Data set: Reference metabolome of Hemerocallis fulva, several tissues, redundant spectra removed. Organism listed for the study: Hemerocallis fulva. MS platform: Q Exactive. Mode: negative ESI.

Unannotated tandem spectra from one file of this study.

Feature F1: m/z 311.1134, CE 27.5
59.012 (999), 71.012 (69), 73.028 (21), 85.028 (38), 101.023 (34), 113.023 (28), 161.045 (38), 269.103 (41)

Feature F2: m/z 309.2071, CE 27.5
59.012 (74), 83.013 (84), 125.096 (124), 139.112 (124), 163.112 (83), 165.128 (147), 167.107 (62), 193.159 (62), 209.118 (607), 209.152 (84), 247.206 (159), 291.197 (999), 292.200 (107), 309.205 (348)

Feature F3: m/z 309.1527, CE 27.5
148.052 (467), 149.055 (21), 151.075 (21), 179.016 (69), 180.042 (999), 181.045 (28), 209.155 (29), 265.218 (24), 309.153 (54)

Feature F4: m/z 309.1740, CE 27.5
79.956 (96), 95.951 (25), 96.959 (892), 122.975 (33), 309.174 (999)

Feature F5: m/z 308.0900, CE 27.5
59.012 (20), 107.049 (24), 108.020 (36), 121.028 (32), 124.016 (67), 125.024 (33), 134.036 (31), 135.044 (999), 136.047 (55), 150.031 (37), 151.039 (137), 179.034 (57), 180.038 (29), 308.088 (39)

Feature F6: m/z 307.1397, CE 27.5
59.012 (332), 71.012 (183), 73.028 (22), 85.028 (61), 89.023 (159), 99.080 (183), 101.023 (155), 113.023 (78), 119.034 (67), 127.076 (45), 135.044 (53), 145.086 (592), 179.034 (45), 307.140 (999)

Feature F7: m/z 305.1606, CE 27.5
59.013 (999), 71.013 (46), 73.028 (24), 85.028 (33), 101.023 (55), 133.029 (22), 161.045 (21), 263.150 (49)

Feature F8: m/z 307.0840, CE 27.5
61.009 (181), 87.044 (28), 89.023 (26), 113.040 (26), 115.020 (169), 128.034 (25), 129.035 (27), 144.029 (48), 149.044 (47), 157.030 (424), 175.041 (440), 247.093 (34), 277.105 (26), 307.084 (999)

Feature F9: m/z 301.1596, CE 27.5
70.917 (13), 86.013 (5), 123.007 (19), 138.032 (12), 151.002 (12), 217.071 (46), 233.791 (6), 270.031 (7), 285.135 (13), 286.136 (14), 301.160 (999)

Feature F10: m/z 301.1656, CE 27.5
165.128 (38), 183.138 (999), 184.142 (45), 209.118 (24), 227.128 (53), 301.166 (88)

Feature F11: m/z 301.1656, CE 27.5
165.127 (39), 183.138 (999), 184.142 (48), 209.118 (22), 227.128 (48), 301.166 (96)

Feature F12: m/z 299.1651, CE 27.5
59.013 (14), 117.033 (138), 119.049 (35), 121.028 (37), 145.028 (664), 146.032 (24), 163.039 (19), 217.002 (14), 299.165 (999)

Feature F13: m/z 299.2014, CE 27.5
59.013 (8), 299.201 (999)

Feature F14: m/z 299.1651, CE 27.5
59.013 (14), 117.033 (138), 119.049 (35), 121.028 (37), 145.028 (664), 146.032 (24), 163.039 (19), 217.002 (14), 299.165 (999)

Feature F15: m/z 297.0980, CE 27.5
58.005 (21), 59.012 (268), 71.013 (172), 72.992 (47), 85.028 (22), 89.023 (199), 119.049 (60), 135.044 (31), 147.044 (999), 148.048 (40), 165.055 (317), 297.098 (331)

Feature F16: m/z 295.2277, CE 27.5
57.033 (11), 59.012 (55), 71.013 (15), 96.959 (7), 98.955 (26), 99.080 (7), 113.023 (8), 113.096 (31), 183.139 (36), 195.139 (261), 196.141 (8), 277.217 (242), 278.220 (10), 295.228 (999)

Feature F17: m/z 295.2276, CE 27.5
59.012 (116), 71.012 (30), 111.080 (21), 113.096 (34), 157.086 (797), 158.090 (20), 277.217 (627), 278.220 (43), 295.228 (999)

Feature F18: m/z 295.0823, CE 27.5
59.012 (60), 68.997 (24), 71.012 (66), 73.028 (48), 87.008 (24), 89.023 (284), 103.039 (25), 119.049 (790), 120.052 (33), 131.034 (69), 149.045 (988), 163.039 (999), 164.042 (39)

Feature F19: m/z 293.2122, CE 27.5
59.012 (13), 71.012 (15), 96.959 (65), 139.112 (121), 153.091 (24), 171.102 (509), 172.105 (16), 220.146 (16), 221.155 (28), 236.105 (25), 265.217 (27), 293.212 (999)

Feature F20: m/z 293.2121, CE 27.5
57.033 (17), 71.073 (13), 81.992 (5), 97.065 (8), 121.101 (7), 123.080 (12), 125.096 (45), 141.127 (11), 149.096 (13), 185.117 (96), 197.117 (21), 249.222 (8), 275.201 (9), 293.212 (999)

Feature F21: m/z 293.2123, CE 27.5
59.012 (41), 71.012 (21), 96.959 (165), 99.080 (525), 100.083 (14), 149.132 (21), 193.123 (292), 211.132 (19), 220.146 (30), 221.154 (49), 236.105 (39), 265.217 (36), 275.201 (23), 293.212 (999)

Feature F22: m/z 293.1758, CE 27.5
71.013 (81), 177.091 (56), 192.115 (66), 205.123 (85), 218.094 (20), 220.146 (509), 221.154 (999), 222.157 (59), 236.105 (711), 237.109 (43), 293.176 (76)

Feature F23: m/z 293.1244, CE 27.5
59.012 (392), 68.024 (30), 71.013 (258), 83.012 (40), 85.028 (52), 85.065 (184), 89.023 (247), 101.023 (137), 113.023 (63), 113.060 (62), 119.034 (76), 127.076 (28), 131.070 (721), 293.124 (999)

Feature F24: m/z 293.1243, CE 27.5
59.012 (250), 71.013 (169), 83.013 (17), 85.028 (34), 85.065 (106), 89.023 (181), 101.023 (134), 113.023 (66), 113.060 (31), 115.075 (19), 119.034 (71), 131.070 (581), 132.074 (17), 293.124 (999)

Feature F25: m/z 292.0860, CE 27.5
59.012 (48), 68.024 (999), 126.995 (21), 152.917 (23), 166.910 (40), 210.899 (37), 220.146 (26), 221.154 (58), 236.104 (40)

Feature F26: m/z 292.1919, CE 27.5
59.012 (55), 68.024 (116), 71.013 (23), 156.138 (999), 157.142 (42), 166.910 (52), 200.129 (64), 210.898 (43), 220.146 (53), 221.154 (81), 236.105 (59)

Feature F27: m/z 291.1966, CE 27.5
59.013 (28), 71.012 (30), 71.075 (50), 97.065 (999), 98.068 (31), 171.102 (64), 183.139 (49), 193.122 (248), 194.129 (28), 211.133 (586), 212.137 (46), 263.202 (26), 273.186 (42), 291.197 (726)

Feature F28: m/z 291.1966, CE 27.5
68.024 (14), 73.028 (565), 291.196 (999)

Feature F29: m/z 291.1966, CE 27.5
59.012 (43), 68.024 (37), 71.049 (345), 97.065 (97), 121.028 (18), 163.148 (12), 181.123 (23), 207.139 (38), 209.045 (12), 219.138 (46), 235.170 (51), 247.207 (32), 273.187 (19), 291.196 (999)

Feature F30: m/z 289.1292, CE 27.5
59.012 (147), 71.013 (130), 85.028 (23), 89.023 (125), 111.080 (263), 139.076 (42), 157.086 (999), 158.089 (30), 161.035 (114), 289.129 (516)

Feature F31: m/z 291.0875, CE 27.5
68.024 (26), 117.034 (21), 119.049 (999), 120.052 (30), 145.029 (62), 163.039 (765), 164.042 (32), 291.087 (83)

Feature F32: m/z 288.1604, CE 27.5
59.013 (43), 81.033 (15), 92.049 (14), 93.033 (23), 108.044 (59), 109.028 (59), 134.024 (375), 135.032 (89), 136.039 (416), 137.024 (20), 137.043 (9), 149.047 (14), 176.034 (52), 288.160 (999)

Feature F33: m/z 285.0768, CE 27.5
59.013 (43), 78.958 (107), 91.018 (250), 108.021 (74), 134.036 (680), 135.008 (182), 148.016 (165), 149.060 (273), 153.018 (382), 180.006 (224), 269.045 (65), 270.053 (151), 271.061 (77), 285.076 (999)

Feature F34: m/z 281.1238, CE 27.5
59.013 (874), 71.013 (999), 73.028 (285), 83.013 (90), 85.028 (451), 89.023 (451), 99.007 (89), 101.023 (802), 113.023 (340), 119.034 (171), 119.070 (113), 159.029 (120), 161.045 (349), 281.124 (344)

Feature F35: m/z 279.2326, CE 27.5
59.013 (8), 70.599 (20), 75.977 (5), 279.233 (999)

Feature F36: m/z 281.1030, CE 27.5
57.033 (73), 59.013 (160), 71.013 (999), 73.028 (209), 83.013 (97), 85.028 (591), 89.023 (65), 95.013 (150), 99.008 (72), 101.023 (168), 113.023 (711), 119.049 (604), 161.045 (56), 281.103 (119)

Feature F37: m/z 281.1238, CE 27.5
59.013 (874), 71.013 (999), 73.028 (285), 83.013 (90), 85.028 (451), 89.023 (451), 99.007 (89), 101.023 (802), 113.023 (340), 119.034 (171), 119.070 (113), 159.029 (120), 161.045 (349), 281.124 (344)

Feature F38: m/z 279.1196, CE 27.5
59.013 (93), 71.024 (141), 71.049 (467), 72.008 (234), 82.028 (184), 97.039 (96), 98.023 (267), 99.008 (127), 100.039 (127), 115.050 (376), 117.055 (710), 143.045 (588), 144.029 (999), 161.056 (467)

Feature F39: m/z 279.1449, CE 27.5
55.018 (86), 59.012 (537), 71.013 (967), 73.028 (374), 83.013 (140), 85.028 (488), 89.023 (156), 95.013 (82), 99.008 (170), 101.023 (999), 113.023 (450), 159.029 (96), 161.045 (439), 279.145 (202)

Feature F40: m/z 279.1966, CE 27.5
59.013 (188), 61.987 (40), 71.012 (95), 101.023 (61), 107.085 (359), 121.029 (39), 163.148 (36), 171.102 (807), 217.196 (78), 219.030 (55), 235.168 (79), 261.186 (999), 262.190 (37), 279.196 (599)

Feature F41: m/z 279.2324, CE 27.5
59.013 (11), 71.013 (5), 96.959 (20), 279.233 (999)

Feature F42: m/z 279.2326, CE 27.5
59.012 (15), 71.013 (10), 96.959 (6), 279.233 (999)

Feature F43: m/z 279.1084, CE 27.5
59.012 (999), 71.012 (599), 71.050 (53), 72.992 (64), 85.028 (109), 89.023 (703), 95.012 (47), 99.044 (37), 101.023 (410), 113.023 (200), 117.055 (62), 119.034 (338), 179.055 (47), 279.108 (422)

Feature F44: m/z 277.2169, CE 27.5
59.012 (26), 71.012 (6), 277.217 (999)

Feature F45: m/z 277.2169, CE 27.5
59.012 (9), 83.049 (5), 127.075 (5), 229.831 (5), 233.228 (6), 277.217 (999)

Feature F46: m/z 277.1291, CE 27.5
59.012 (999), 71.013 (82), 73.028 (26), 85.028 (40), 99.007 (20), 101.023 (67), 161.045 (32), 235.119 (87)

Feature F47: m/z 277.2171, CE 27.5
59.012 (77), 71.012 (7), 121.028 (6), 152.916 (7), 194.927 (6), 205.159 (25), 233.190 (7), 233.227 (7), 277.217 (999)

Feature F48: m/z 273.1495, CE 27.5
54.967 (8), 55.984 (9), 59.012 (21), 73.935 (10), 94.056 (10), 95.013 (10), 132.824 (10), 149.890 (10), 245.154 (13), 254.281 (11), 273.150 (999)

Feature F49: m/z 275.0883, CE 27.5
72.008 (129), 82.029 (172), 98.024 (234), 99.008 (120), 100.039 (129), 112.039 (115), 115.050 (246), 128.034 (149), 143.045 (525), 144.029 (999), 161.056 (281), 239.103 (125), 257.114 (243), 275.088 (138)

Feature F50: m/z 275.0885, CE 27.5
72.008 (487), 82.028 (304), 84.044 (169), 85.028 (250), 98.023 (245), 99.008 (187), 100.039 (153), 115.050 (228), 127.050 (167), 143.045 (399), 144.029 (999), 171.041 (308), 215.067 (139), 241.082 (146)

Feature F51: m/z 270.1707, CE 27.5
171.101 (92), 183.138 (36), 195.138 (28), 196.133 (41), 197.118 (57), 209.118 (20), 211.133 (31), 213.149 (130), 222.149 (23), 228.159 (21), 240.123 (74), 252.123 (105), 252.159 (25), 270.171 (999)

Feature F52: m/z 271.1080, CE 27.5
59.012 (54), 108.021 (48), 109.028 (65), 125.023 (69), 171.101 (34), 183.138 (191), 195.138 (171), 211.133 (31), 213.149 (836), 214.153 (50), 228.161 (136), 229.144 (53), 259.095 (49), 271.109 (999)

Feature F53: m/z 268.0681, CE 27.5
57.974 (106), 76.969 (37), 79.956 (999), 80.964 (213), 108.959 (110), 126.128 (56), 133.029 (28), 140.931 (350), 172.133 (108), 210.997 (42), 225.013 (68), 236.096 (977), 237.098 (34), 268.068 (844)

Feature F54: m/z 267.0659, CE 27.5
59.012 (62), 71.013 (64), 89.023 (21), 101.023 (40), 113.023 (33), 121.029 (26), 160.841 (20), 161.045 (20), 197.060 (999), 198.063 (59), 209.044 (32), 223.076 (57), 267.066 (349)

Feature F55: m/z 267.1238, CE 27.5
57.033 (32), 59.013 (999), 71.049 (21), 83.049 (27), 87.008 (22), 161.133 (27), 195.139 (28), 205.123 (23), 207.102 (35), 223.133 (445), 224.138 (26), 267.127 (57)

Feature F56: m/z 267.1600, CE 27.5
57.033 (36), 59.012 (18), 69.033 (74), 73.028 (19), 83.049 (21), 95.049 (24), 99.044 (48), 135.117 (26), 153.091 (132), 167.107 (18), 179.107 (360), 180.110 (20), 249.149 (40), 267.160 (999)

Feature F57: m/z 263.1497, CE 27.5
55.017 (104), 57.033 (90), 59.012 (605), 71.012 (789), 72.992 (66), 73.028 (400), 83.012 (193), 85.028 (514), 95.012 (82), 99.007 (143), 101.023 (999), 113.023 (353), 161.044 (198), 263.150 (174)

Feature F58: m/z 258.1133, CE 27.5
80.049 (999), 81.053 (21), 96.044 (476), 110.060 (945), 111.063 (33), 147.044 (129), 258.113 (168)

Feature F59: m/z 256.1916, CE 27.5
74.023 (999), 212.202 (41), 219.845 (65), 256.192 (407)

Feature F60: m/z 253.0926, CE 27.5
58.005 (44), 59.012 (999), 71.013 (544), 73.028 (66), 83.012 (56), 85.028 (125), 87.008 (71), 89.023 (429), 101.023 (462), 113.023 (253), 119.034 (147), 161.045 (190), 179.055 (73), 253.092 (641)

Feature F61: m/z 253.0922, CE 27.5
59.012 (999), 71.013 (613), 73.028 (80), 83.012 (61), 85.028 (137), 87.007 (76), 89.023 (561), 101.023 (638), 113.023 (271), 119.034 (177), 143.034 (52), 161.045 (249), 179.055 (89), 253.093 (766)

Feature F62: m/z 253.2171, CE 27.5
59.012 (8), 253.217 (999)

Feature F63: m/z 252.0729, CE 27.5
79.956 (999), 188.111 (81), 252.073 (377)

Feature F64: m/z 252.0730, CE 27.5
79.956 (999), 188.111 (68), 252.073 (366)

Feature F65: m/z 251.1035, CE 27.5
59.012 (63), 71.013 (62), 82.029 (27), 85.028 (27), 92.049 (105), 101.023 (44), 102.055 (276), 113.023 (25), 120.044 (169), 122.060 (61), 128.034 (999), 129.038 (33), 146.045 (292), 251.104 (426)

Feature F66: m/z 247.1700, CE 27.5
184.001 (20), 220.170 (17), 231.138 (5), 247.170 (999)

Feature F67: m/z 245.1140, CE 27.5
72.008 (636), 73.028 (72), 82.029 (42), 98.023 (35), 100.039 (126), 101.059 (91), 111.055 (38), 115.050 (45), 143.045 (121), 144.029 (999), 145.033 (34), 201.124 (53), 227.104 (125), 245.114 (216)

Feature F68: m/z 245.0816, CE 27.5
59.012 (22), 87.008 (24), 174.991 (29), 186.068 (20), 187.039 (54), 201.055 (33), 202.062 (30), 202.887 (20), 215.034 (104), 217.050 (25), 229.049 (16), 230.058 (326), 231.061 (28), 245.081 (999)

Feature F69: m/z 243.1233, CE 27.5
71.049 (26), 97.028 (34), 99.008 (159), 110.036 (17), 125.096 (52), 144.029 (24), 163.112 (54), 181.122 (177), 199.133 (199), 207.102 (335), 208.106 (29), 225.113 (611), 226.116 (40), 243.123 (999)

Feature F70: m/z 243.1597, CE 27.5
59.012 (24), 82.028 (21), 110.024 (66), 144.029 (32), 183.138 (83), 193.123 (38), 211.133 (999), 212.137 (76), 215.071 (46), 229.051 (36), 243.160 (37)

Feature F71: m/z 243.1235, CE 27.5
71.049 (44), 97.028 (58), 99.008 (253), 125.096 (76), 142.026 (28), 144.029 (32), 163.112 (106), 181.123 (281), 199.133 (216), 207.102 (503), 208.106 (30), 225.113 (974), 226.116 (75), 243.123 (999)

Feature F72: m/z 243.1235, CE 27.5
71.049 (44), 97.028 (58), 99.008 (253), 125.096 (76), 142.026 (28), 144.029 (32), 163.112 (106), 181.123 (281), 199.133 (216), 207.102 (503), 208.106 (30), 225.113 (974), 226.116 (75), 243.123 (999)

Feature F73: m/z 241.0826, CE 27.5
70.881 (70), 72.008 (91), 72.992 (363), 78.958 (356), 82.029 (194), 94.028 (132), 96.044 (999), 96.968 (88), 98.023 (180), 99.007 (66), 128.035 (166), 136.040 (91), 144.029 (276), 241.083 (231)

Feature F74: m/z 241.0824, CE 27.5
72.008 (113), 72.992 (360), 82.029 (319), 94.029 (102), 96.044 (999), 98.023 (150), 99.007 (63), 100.039 (80), 128.034 (216), 136.039 (92), 144.029 (312), 150.055 (95), 179.082 (90), 241.082 (319)

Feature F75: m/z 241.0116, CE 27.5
78.958 (999), 96.968 (314), 241.011 (582)

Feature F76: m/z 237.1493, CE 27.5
59.013 (88), 85.028 (35), 122.036 (170), 163.075 (21), 178.099 (92), 179.107 (999), 180.078 (64), 180.111 (76), 193.086 (52), 219.138 (21), 237.149 (539)

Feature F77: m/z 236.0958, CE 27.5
63.961 (869), 79.956 (999), 116.053 (326), 126.128 (81), 172.134 (106), 188.111 (176), 236.096 (607)

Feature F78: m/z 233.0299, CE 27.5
59.013 (999), 71.013 (194), 73.028 (68), 87.007 (77), 93.033 (120), 96.959 (123), 99.008 (109), 111.008 (121), 115.076 (62), 117.055 (198), 173.044 (210), 192.828 (70)

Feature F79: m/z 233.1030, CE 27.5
59.012 (126), 74.989 (66), 93.000 (47), 134.993 (74), 136.972 (26), 149.009 (715), 150.008 (53), 159.084 (20), 161.063 (43), 217.071 (999), 218.073 (108), 233.103 (916)

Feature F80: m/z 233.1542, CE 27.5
59.012 (21), 217.122 (7), 233.154 (999)

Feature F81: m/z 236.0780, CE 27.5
63.961 (999), 79.956 (787), 116.053 (368), 126.128 (64), 172.133 (87), 188.111 (222)

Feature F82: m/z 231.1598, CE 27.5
57.033 (13), 59.013 (14), 83.049 (5), 125.060 (5), 127.112 (27), 145.086 (8), 155.143 (7), 171.102 (45), 195.138 (7), 213.149 (45), 229.144 (28), 231.160 (999)

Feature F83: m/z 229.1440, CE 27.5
129.055 (8), 165.128 (8), 167.143 (305), 168.147 (21), 185.154 (11), 211.133 (211), 212.137 (20), 229.144 (999)

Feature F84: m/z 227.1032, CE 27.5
74.023 (68), 82.029 (187), 82.065 (46), 84.044 (45), 86.023 (33), 98.060 (89), 100.076 (71), 127.050 (71), 128.034 (999), 129.038 (40), 165.103 (63), 181.097 (59), 209.093 (72), 227.103 (366)

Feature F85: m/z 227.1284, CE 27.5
165.128 (186), 183.138 (999), 184.142 (89), 227.128 (168)

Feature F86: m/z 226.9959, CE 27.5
57.033 (116), 71.013 (331), 83.013 (95), 85.028 (173), 99.008 (211), 111.008 (371), 112.987 (999), 128.034 (110), 129.018 (274), 139.075 (115), 142.997 (71), 167.071 (82), 173.009 (274), 226.996 (75)

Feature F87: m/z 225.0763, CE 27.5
59.012 (254), 109.028 (32), 121.028 (343), 122.037 (39), 163.076 (93), 165.055 (999), 166.058 (68), 207.103 (26), 225.076 (366)

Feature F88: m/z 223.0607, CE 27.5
93.033 (20), 121.028 (324), 132.020 (24), 147.044 (65), 149.023 (999), 150.027 (61), 164.047 (621), 165.050 (42), 179.070 (35), 208.037 (24), 223.061 (191)

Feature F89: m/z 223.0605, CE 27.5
121.028 (304), 132.021 (23), 147.044 (67), 149.023 (999), 150.027 (60), 164.047 (578), 165.050 (41), 179.070 (31), 193.013 (22), 208.037 (33), 223.061 (185)

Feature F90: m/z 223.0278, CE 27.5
59.012 (12), 59.966 (8), 74.989 (124), 75.961 (8), 75.989 (5), 93.000 (121), 149.009 (129), 150.009 (8), 150.987 (7), 193.014 (9), 206.996 (52), 207.997 (7), 208.037 (11), 223.028 (999)

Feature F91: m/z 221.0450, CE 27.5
59.012 (27), 138.031 (29), 150.031 (23), 177.018 (33), 205.013 (43), 206.021 (999), 207.025 (68), 221.045 (209)
